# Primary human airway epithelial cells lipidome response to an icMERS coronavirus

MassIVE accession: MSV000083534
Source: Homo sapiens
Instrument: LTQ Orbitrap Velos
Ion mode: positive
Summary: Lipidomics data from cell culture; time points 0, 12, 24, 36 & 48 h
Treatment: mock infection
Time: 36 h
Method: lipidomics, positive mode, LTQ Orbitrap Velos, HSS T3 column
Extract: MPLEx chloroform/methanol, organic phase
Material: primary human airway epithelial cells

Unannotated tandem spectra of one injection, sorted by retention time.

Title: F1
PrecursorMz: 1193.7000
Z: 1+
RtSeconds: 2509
mzs: [1149.715, 902.607, 901.603, 900.605, 740.554, 739.549]
intensities: [8, 100, 41, 14, 5, 4]

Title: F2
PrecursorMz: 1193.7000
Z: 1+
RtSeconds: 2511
mzs: [1175.766, 903.434, 902.686, 901.798, 900.794]
intensities: [4, 4, 100, 38, 12]

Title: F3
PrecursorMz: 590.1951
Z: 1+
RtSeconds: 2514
mzs: [590.194, 522.254, 457.651, 418.063, 373.091, 326.957, 311.260, 291.232, 282.984, 247.205, 177.113, 165.089, 133.085]
intensities: [100, 5, 4, 5, 4, 4, 7, 16, 5, 7, 5, 5, 18]

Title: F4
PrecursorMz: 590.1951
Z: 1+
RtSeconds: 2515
mzs: [573.486, 572.682, 571.855, 546.315, 532.521, 531.679, 530.553, 526.859, 516.814, 505.375, 308.246, 280.303]
intensities: [100, 28, 14, 3, 8, 8, 5, 5, 3, 11, 4, 10]

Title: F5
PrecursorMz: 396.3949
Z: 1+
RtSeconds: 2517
mzs: [379.391, 378.347, 368.447, 364.339, 361.441, 353.201, 339.266, 338.335, 337.288, 336.211, 312.155, 311.354, 310.287, 282.288, 269.322, 265.206, 237.290, 227.122, 207.168, 169.197, 149.106, 111.146]
intensities: [80, 100, 10, 9, 11, 6, 7, 18, 24, 34, 7, 12, 8, 16, 8, 7, 7, 6, 6, 7, 8, 7]

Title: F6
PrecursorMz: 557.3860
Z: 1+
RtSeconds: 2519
mzs: [549.390, 548.714, 540.499, 539.400, 538.539, 530.183, 522.327, 521.210, 515.349, 514.081, 512.976, 501.346, 500.196, 499.277, 497.457, 494.321, 473.277, 472.174, 470.292, 441.281, 371.365, 353.269]
intensities: [14, 43, 88, 100, 14, 10, 14, 13, 17, 12, 16, 17, 10, 27, 38, 16, 29, 24, 10, 11, 12, 11]

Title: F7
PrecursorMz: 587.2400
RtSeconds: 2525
mzs: [570.092, 568.967, 551.328, 543.336, 539.077, 530.737, 529.851, 529.176, 527.187, 502.045, 499.950, 485.357, 471.441, 371.207, 342.128, 293.241, 213.034, 212.179, 211.144]
intensities: [100, 14, 4, 6, 3, 7, 4, 5, 7, 4, 3, 6, 4, 4, 10, 3, 3, 4, 10]

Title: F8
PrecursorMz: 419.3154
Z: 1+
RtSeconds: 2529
mzs: [293.148, 275.065, 148.963, 127.063, 85.058]
intensities: [33, 100, 10, 55, 14]

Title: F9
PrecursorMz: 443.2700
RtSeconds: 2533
mzs: [426.306, 425.278, 407.295, 397.311, 388.227, 387.246, 385.306, 383.262, 358.957, 358.275, 317.287]
intensities: [8, 27, 5, 3, 4, 100, 5, 4, 3, 14, 4]

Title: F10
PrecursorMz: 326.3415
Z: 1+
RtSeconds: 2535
mzs: [309.243, 308.346, 307.672, 291.190, 284.297, 281.149, 270.341, 269.202, 268.222, 267.235, 254.230, 252.071, 251.055, 249.060, 244.283, 241.132, 227.288, 214.247, 205.209, 192.191, 183.037, 175.100]
intensities: [25, 100, 8, 8, 66, 7, 10, 5, 5, 10, 4, 6, 14, 4, 5, 8, 4, 5, 10, 6, 8, 4]

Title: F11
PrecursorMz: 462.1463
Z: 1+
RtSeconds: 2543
mzs: [412.489, 393.035, 376.866, 359.026, 341.016, 296.302, 261.179, 256.119, 245.242, 169.921, 92.122]
intensities: [32, 34, 32, 100, 55, 32, 32, 33, 28, 31, 29]

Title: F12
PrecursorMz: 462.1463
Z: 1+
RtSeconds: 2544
mzs: [453.515, 445.169, 444.404, 443.461, 404.257, 402.377, 377.136]
intensities: [6, 100, 17, 5, 4, 3, 4]

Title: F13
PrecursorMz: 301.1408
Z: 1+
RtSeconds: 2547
mzs: [283.263, 275.108, 269.144, 265.102, 260.199, 259.287, 257.013, 255.292, 251.204, 247.252, 244.284, 237.040, 227.198, 223.100, 213.222, 211.085, 175.101, 165.119, 144.174, 123.090, 122.114, 119.004]
intensities: [100, 15, 8, 8, 15, 12, 20, 28, 13, 11, 15, 25, 14, 11, 9, 15, 17, 28, 14, 14, 10, 8]

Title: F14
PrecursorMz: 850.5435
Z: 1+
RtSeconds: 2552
mzs: [833.579, 832.634, 808.469, 801.463, 792.589, 791.548, 790.609, 765.839, 765.000, 763.620, 752.871, 748.509, 730.558, 724.546, 709.960, 665.602, 660.523, 594.330, 569.328, 566.316, 473.855, 286.980]
intensities: [29, 35, 9, 11, 10, 30, 16, 25, 30, 75, 10, 9, 12, 8, 9, 11, 9, 16, 13, 32, 9, 100]

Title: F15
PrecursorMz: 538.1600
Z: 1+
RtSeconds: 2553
mzs: [521.109, 519.793, 505.164, 478.931, 283.066, 282.021, 281.034]
intensities: [100, 4, 34, 3, 10, 4, 9]

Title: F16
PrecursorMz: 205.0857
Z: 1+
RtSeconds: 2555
mzs: [188.213, 187.100, 177.193, 176.115, 164.044, 163.061, 161.091, 149.031, 148.152, 147.035, 145.142, 135.140, 116.108, 105.090, 104.144, 85.118]
intensities: [39, 26, 9, 5, 9, 39, 12, 100, 11, 7, 9, 4, 3, 14, 12, 4]

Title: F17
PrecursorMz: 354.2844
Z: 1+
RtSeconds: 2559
mzs: [337.237, 336.355, 284.297, 266.951, 175.035, 103.045]
intensities: [41, 11, 5, 22, 60, 100]

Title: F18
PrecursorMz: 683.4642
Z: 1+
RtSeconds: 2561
mzs: [624.436, 500.443, 365.311, 146.981, 111.116]
intensities: [39, 100, 3, 16, 3]

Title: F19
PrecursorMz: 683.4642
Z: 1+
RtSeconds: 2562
mzs: [666.283, 625.658, 624.505, 623.461, 585.747, 429.122, 355.103, 341.145, 309.257]
intensities: [77, 6, 100, 5, 4, 48, 11, 7, 3]

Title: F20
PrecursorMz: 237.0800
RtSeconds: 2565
mzs: [237.083, 195.036, 134.978, 116.968]
intensities: [15, 100, 8, 50]

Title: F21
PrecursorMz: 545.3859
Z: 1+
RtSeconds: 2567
mzs: [538.754, 536.386, 528.362, 527.471, 526.810, 510.391, 509.592, 503.192, 502.123, 501.106, 499.485, 489.508, 487.415, 485.270, 484.165, 471.290, 461.193, 459.906, 443.363, 429.273, 400.143, 384.213]
intensities: [8, 9, 35, 100, 25, 16, 20, 9, 9, 18, 14, 21, 23, 34, 8, 12, 8, 13, 13, 21, 13, 12]

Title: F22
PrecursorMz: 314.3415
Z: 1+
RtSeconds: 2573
mzs: [296.368]
intensities: [100]

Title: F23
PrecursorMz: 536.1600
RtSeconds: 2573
mzs: [503.107, 476.869, 415.036, 359.028, 344.976, 341.017, 299.061, 281.051, 239.095, 223.063, 221.084, 167.055, 149.045]
intensities: [10, 3, 56, 15, 14, 8, 100, 58, 6, 11, 10, 14, 41]

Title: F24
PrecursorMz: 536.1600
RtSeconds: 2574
mzs: [519.153, 503.151, 281.072]
intensities: [100, 39, 22]

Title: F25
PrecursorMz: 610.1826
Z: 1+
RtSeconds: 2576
mzs: [418.994, 415.035, 400.984, 359.027, 355.069, 344.975, 299.061, 285.009, 281.050, 268.977, 266.997, 239.094, 225.042, 221.084, 167.055, 149.044]
intensities: [17, 5, 19, 3, 71, 16, 45, 100, 24, 5, 5, 29, 8, 48, 14, 44]

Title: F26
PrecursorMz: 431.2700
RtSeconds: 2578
mzs: [431.270, 413.286, 375.254, 343.033, 320.984, 318.944, 314.343, 118.077]
intensities: [13, 9, 100, 8, 4, 4, 21, 4]

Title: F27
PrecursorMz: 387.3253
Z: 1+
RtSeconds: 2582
mzs: [370.305, 369.315, 331.048, 329.130, 327.064, 303.018, 243.202, 219.113, 217.182, 201.081, 173.142]
intensities: [5, 20, 5, 4, 3, 4, 7, 9, 6, 100, 6]

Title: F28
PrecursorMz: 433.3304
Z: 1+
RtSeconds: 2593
mzs: [416.301, 415.332, 389.150, 375.297, 363.356, 349.137, 345.108, 322.888, 321.058, 307.169, 293.082, 291.142, 289.163, 279.296, 275.136, 267.157, 203.225, 167.166, 149.041, 141.096, 127.026, 85.103]
intensities: [36, 87, 10, 20, 10, 16, 14, 39, 48, 54, 100, 6, 70, 13, 90, 7, 7, 10, 13, 84, 85, 51]

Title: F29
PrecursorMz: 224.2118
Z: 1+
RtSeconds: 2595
mzs: [206.260, 196.165, 194.204, 182.180, 178.195, 168.019, 167.134, 166.170, 153.191, 152.113, 141.174, 138.101, 127.138, 124.113, 110.031]
intensities: [10, 4, 3, 14, 5, 5, 35, 6, 4, 100, 15, 63, 8, 91, 38]

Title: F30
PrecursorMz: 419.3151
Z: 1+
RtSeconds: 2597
mzs: [401.477, 293.180, 275.699, 275.096, 149.016, 127.113, 85.107]
intensities: [4, 18, 5, 100, 19, 44, 12]
